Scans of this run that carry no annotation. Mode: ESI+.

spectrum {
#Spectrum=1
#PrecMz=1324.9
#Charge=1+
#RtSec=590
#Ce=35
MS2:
[1188.6, 100],
[1230.8, 70],
[1095.4, 40],
[1192.0, 40],
[1077.8, 38],
[590.4, 22],
[1210.0, 11],
[1228.3, 9]
}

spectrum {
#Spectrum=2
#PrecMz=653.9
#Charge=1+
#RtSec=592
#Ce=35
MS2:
[539.9, 100],
[559.0, 76],
[538.9, 48],
[635.0, 44],
[635.8, 42],
[636.9, 24],
[560.1, 24],
[576.8, 16],
[611.7, 15],
[471.1, 11],
[522.7, 10],
[558.0, 10],
[632.7, 9],
[520.9, 9],
[415.2, 9],
[578.0, 8],
[518.2, 7],
[623.1, 7],
[654.1, 6],
[596.7, 5],
[540.5, 5],
[556.7, 5],
[597.4, 5],
[555.8, 5],
[295.0, 5],
[428.9, 5],
[470.1, 5],
[283.0, 5],
[424.8, 4],
[608.8, 4],
[612.3, 4],
[475.6, 4],
[616.8, 4],
[613.0, 3],
[599.9, 3],
[191.1, 3]
}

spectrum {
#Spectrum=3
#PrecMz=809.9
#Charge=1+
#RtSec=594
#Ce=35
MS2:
[792.9, 100],
[792.0, 73],
[717.0, 53],
[809.9, 11],
[734.0, 9],
[793.8, 8],
[696.2, 6],
[775.0, 6],
[696.9, 5],
[623.0, 4]
}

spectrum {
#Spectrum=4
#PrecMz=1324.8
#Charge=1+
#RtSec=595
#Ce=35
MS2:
[1155.6, 100],
[1230.7, 88],
[1211.0, 88],
[1192.1, 71],
[1188.5, 56],
[781.1, 46],
[1133.7, 42]
}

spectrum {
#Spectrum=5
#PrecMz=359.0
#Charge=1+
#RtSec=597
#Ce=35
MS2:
[341.1, 100],
[270.0, 29],
[269.0, 17],
[271.0, 11],
[327.1, 9],
[268.1, 7],
[343.0, 5],
[359.0, 5],
[288.0, 4],
[287.0, 4]
}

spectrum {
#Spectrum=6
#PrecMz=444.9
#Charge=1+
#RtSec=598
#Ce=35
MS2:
[430.0, 100],
[428.9, 78],
[431.1, 27],
[353.0, 26],
[332.8, 15],
[342.1, 10],
[375.2, 4],
[343.0, 3],
[341.3, 3]
}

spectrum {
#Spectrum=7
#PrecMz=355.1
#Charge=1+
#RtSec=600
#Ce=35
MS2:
[267.0, 100],
[285.0, 16],
[339.1, 4]
}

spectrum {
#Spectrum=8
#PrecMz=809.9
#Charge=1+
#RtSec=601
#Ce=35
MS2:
[792.9, 100],
[792.1, 97],
[716.9, 77],
[809.8, 16],
[623.0, 10],
[791.2, 9],
[696.1, 8],
[733.9, 7],
[734.7, 6],
[794.1, 5],
[696.9, 5],
[774.8, 4],
[737.3, 4]
}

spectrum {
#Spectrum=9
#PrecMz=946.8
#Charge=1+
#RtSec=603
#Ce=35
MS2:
[811.0, 100],
[852.5, 26],
[833.0, 13],
[853.1, 11],
[716.8, 9],
[828.2, 8],
[831.9, 8],
[717.4, 6],
[687.0, 6],
[928.9, 5],
[831.0, 5],
[705.3, 5],
[893.6, 3],
[929.5, 3]
}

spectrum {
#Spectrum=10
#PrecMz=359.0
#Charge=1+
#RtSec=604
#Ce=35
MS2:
[341.1, 100],
[270.1, 26],
[269.1, 19],
[267.9, 12],
[327.1, 12],
[271.1, 11],
[287.8, 7],
[343.2, 6],
[342.2, 4],
[286.8, 3]
}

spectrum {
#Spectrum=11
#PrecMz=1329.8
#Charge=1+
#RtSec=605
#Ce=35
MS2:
[1214.6, 100],
[1256.6, 62],
[1179.0, 52],
[1196.7, 37],
[1100.9, 33],
[1235.8, 29],
[1036.3, 19]
}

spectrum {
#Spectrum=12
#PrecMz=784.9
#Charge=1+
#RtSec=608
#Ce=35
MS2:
[690.6, 100],
[670.0, 64],
[766.2, 44],
[671.0, 43],
[767.0, 41],
[688.1, 16],
[649.0, 12],
[691.4, 10],
[408.9, 9],
[740.7, 9],
[597.1, 8],
[785.0, 8],
[556.7, 7],
[576.3, 6],
[673.2, 6],
[708.8, 6],
[542.7, 5],
[686.9, 4],
[767.8, 4],
[706.1, 4],
[601.0, 4],
[626.3, 3]
}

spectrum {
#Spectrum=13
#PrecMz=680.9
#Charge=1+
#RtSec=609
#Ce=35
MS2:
[586.9, 100],
[662.9, 10],
[492.9, 7],
[604.9, 5],
[662.1, 5],
[566.9, 4],
[644.7, 3],
[604.2, 3]
}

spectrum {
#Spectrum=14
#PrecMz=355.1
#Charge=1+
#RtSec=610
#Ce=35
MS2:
[267.0, 100],
[284.9, 18],
[339.2, 4]
}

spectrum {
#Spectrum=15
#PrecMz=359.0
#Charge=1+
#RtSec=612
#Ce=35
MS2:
[341.0, 100],
[270.0, 27],
[269.0, 16],
[327.1, 11],
[268.0, 9],
[271.0, 7],
[358.8, 6],
[343.0, 6],
[288.0, 5],
[341.9, 4]
}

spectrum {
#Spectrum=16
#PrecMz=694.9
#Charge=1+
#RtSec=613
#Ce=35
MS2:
[602.8, 100],
[678.8, 38],
[584.9, 10],
[678.2, 7],
[583.0, 7],
[560.7, 4],
[587.2, 4],
[582.1, 3]
}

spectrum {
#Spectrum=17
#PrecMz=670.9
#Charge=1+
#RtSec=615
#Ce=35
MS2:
[577.1, 100],
[652.8, 100],
[557.0, 83],
[576.1, 55],
[651.8, 36],
[556.3, 30],
[670.9, 18],
[653.4, 18],
[540.1, 18],
[554.9, 14],
[575.2, 14],
[634.9, 13],
[594.7, 11],
[528.0, 10],
[627.2, 10],
[462.4, 10],
[650.7, 9],
[539.5, 8],
[596.8, 8],
[466.9, 8],
[633.5, 7],
[573.4, 7],
[505.2, 7],
[545.4, 6],
[550.5, 6],
[542.8, 6],
[559.3, 6],
[617.9, 5],
[668.9, 5],
[498.9, 5],
[644.8, 5],
[552.8, 5],
[446.8, 5],
[410.1, 5],
[492.8, 5],
[594.1, 4]
}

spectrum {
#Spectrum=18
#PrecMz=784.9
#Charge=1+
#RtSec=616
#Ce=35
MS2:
[690.8, 100],
[671.1, 68],
[670.3, 66],
[767.0, 50],
[765.8, 22],
[768.0, 16],
[577.3, 15],
[669.1, 13],
[740.6, 8],
[677.5, 8],
[783.4, 8],
[687.6, 8],
[600.9, 8],
[607.0, 7],
[648.7, 7],
[752.7, 6],
[754.5, 6],
[652.8, 6],
[633.0, 5],
[575.3, 4],
[598.9, 4],
[555.0, 4],
[784.7, 4],
[750.9, 4],
[727.4, 4],
[445.9, 4],
[688.3, 3],
[500.5, 3]
}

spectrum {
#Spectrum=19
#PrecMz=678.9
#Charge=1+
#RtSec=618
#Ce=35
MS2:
[586.9, 100],
[662.7, 9],
[493.0, 8],
[659.8, 4],
[567.1, 4],
[604.2, 4],
[605.0, 3]
}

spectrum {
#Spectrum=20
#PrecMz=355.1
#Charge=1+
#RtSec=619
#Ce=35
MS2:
[267.0, 100],
[285.0, 13],
[339.2, 4]
}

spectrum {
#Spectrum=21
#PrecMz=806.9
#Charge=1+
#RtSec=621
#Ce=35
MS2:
[692.9, 100],
[712.7, 64],
[788.7, 63],
[674.9, 25],
[692.1, 17],
[710.8, 15],
[711.8, 12],
[787.5, 11],
[691.2, 10],
[807.3, 9],
[734.0, 8],
[582.6, 8],
[565.0, 8],
[798.0, 7],
[679.1, 7],
[560.2, 6],
[695.8, 5],
[789.8, 5],
[619.2, 5],
[659.1, 5],
[441.6, 4],
[771.0, 4],
[618.1, 4],
[578.4, 4],
[295.3, 4],
[434.6, 4],
[772.5, 3],
[707.3, 3],
[703.9, 3],
[439.9, 3],
[734.9, 3],
[598.2, 3]
}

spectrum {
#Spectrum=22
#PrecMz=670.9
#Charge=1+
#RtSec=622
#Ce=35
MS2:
[576.9, 100],
[556.9, 72],
[653.1, 64],
[652.4, 57],
[555.9, 43],
[574.9, 20],
[576.0, 20],
[594.6, 13],
[577.7, 13],
[533.0, 11],
[538.8, 11],
[650.6, 10],
[510.9, 8],
[461.0, 8],
[573.9, 7],
[539.7, 7],
[654.2, 7],
[630.0, 6],
[670.7, 6],
[432.6, 6],
[635.2, 6],
[373.1, 6],
[588.0, 5],
[661.6, 5],
[586.8, 5],
[450.6, 4],
[579.2, 4],
[520.9, 4],
[559.0, 4],
[414.9, 4],
[545.7, 4],
[640.3, 4],
[445.9, 4],
[573.2, 4],
[463.3, 3],
[529.0, 3]
}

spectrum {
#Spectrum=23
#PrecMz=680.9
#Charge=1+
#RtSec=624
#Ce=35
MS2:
[586.9, 100],
[492.9, 8],
[604.8, 8],
[662.9, 7],
[659.9, 5],
[661.8, 4]
}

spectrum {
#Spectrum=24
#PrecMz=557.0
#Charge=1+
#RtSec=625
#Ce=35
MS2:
[540.0, 100],
[539.3, 31],
[462.9, 10],
[443.1, 8],
[557.0, 5],
[462.0, 4],
[538.0, 3]
}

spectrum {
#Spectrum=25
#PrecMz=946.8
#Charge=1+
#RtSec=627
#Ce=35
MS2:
[810.9, 100],
[852.9, 53],
[831.3, 17],
[931.9, 15],
[828.0, 13],
[832.1, 12],
[717.0, 11],
[810.1, 8],
[852.2, 8],
[814.0, 7],
[832.9, 7],
[928.3, 7],
[734.4, 7],
[827.0, 7],
[828.7, 6],
[714.9, 6],
[757.9, 6],
[674.2, 5],
[794.5, 5],
[944.0, 5],
[870.9, 4],
[862.3, 4],
[875.2, 4],
[930.6, 4],
[858.6, 4],
[885.0, 4],
[870.1, 4],
[763.9, 3],
[816.1, 3],
[796.9, 3]
}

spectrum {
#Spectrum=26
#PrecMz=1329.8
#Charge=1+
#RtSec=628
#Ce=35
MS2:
[1311.5, 100],
[1276.4, 37],
[986.7, 25],
[1234.6, 20],
[877.6, 18],
[1215.9, 16]
}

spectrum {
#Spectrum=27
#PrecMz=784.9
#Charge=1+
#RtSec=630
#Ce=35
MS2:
[690.6, 100],
[766.9, 91],
[669.9, 67],
[671.0, 66],
[766.0, 62],
[767.8, 31],
[784.8, 27],
[708.9, 22],
[668.9, 21],
[688.9, 16],
[672.8, 14],
[755.1, 10],
[649.0, 9],
[505.2, 9],
[764.7, 9],
[574.6, 8],
[484.8, 8],
[552.6, 7],
[597.0, 7],
[691.3, 7],
[576.1, 7],
[579.7, 6],
[688.1, 6],
[783.0, 6],
[664.3, 6],
[599.3, 5],
[646.8, 5],
[652.8, 5],
[419.1, 5],
[674.8, 5],
[655.1, 5],
[500.3, 4],
[740.9, 4],
[748.7, 4],
[535.1, 4],
[525.1, 3]
}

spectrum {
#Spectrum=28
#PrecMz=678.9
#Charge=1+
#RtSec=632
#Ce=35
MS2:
[586.8, 100],
[662.9, 10],
[604.8, 8],
[493.1, 7],
[660.1, 5],
[492.5, 3],
[661.8, 3],
[567.0, 3]
}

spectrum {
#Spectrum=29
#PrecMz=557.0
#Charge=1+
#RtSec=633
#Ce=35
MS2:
[539.9, 100],
[539.1, 28],
[463.0, 9],
[462.2, 8],
[442.9, 8],
[557.1, 5],
[538.1, 3]
}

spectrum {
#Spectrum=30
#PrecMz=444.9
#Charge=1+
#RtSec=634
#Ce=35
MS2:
[430.1, 100],
[428.9, 56],
[431.2, 25],
[353.0, 18],
[428.1, 12],
[342.2, 10],
[352.3, 6],
[333.1, 6],
[332.2, 4],
[341.3, 4]
}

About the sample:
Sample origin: Homo sapiens
Instrument: Thermo LTQ XL
Sample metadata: method: gel loaded with 2ug_Protein; treatment: exercise on treadmill; fraction: gel slice N; material: sweat; chromatography: Reversed phase; Easy-Spray PepMap 50µm x 150µm, 100Å, 2µm
Dataset: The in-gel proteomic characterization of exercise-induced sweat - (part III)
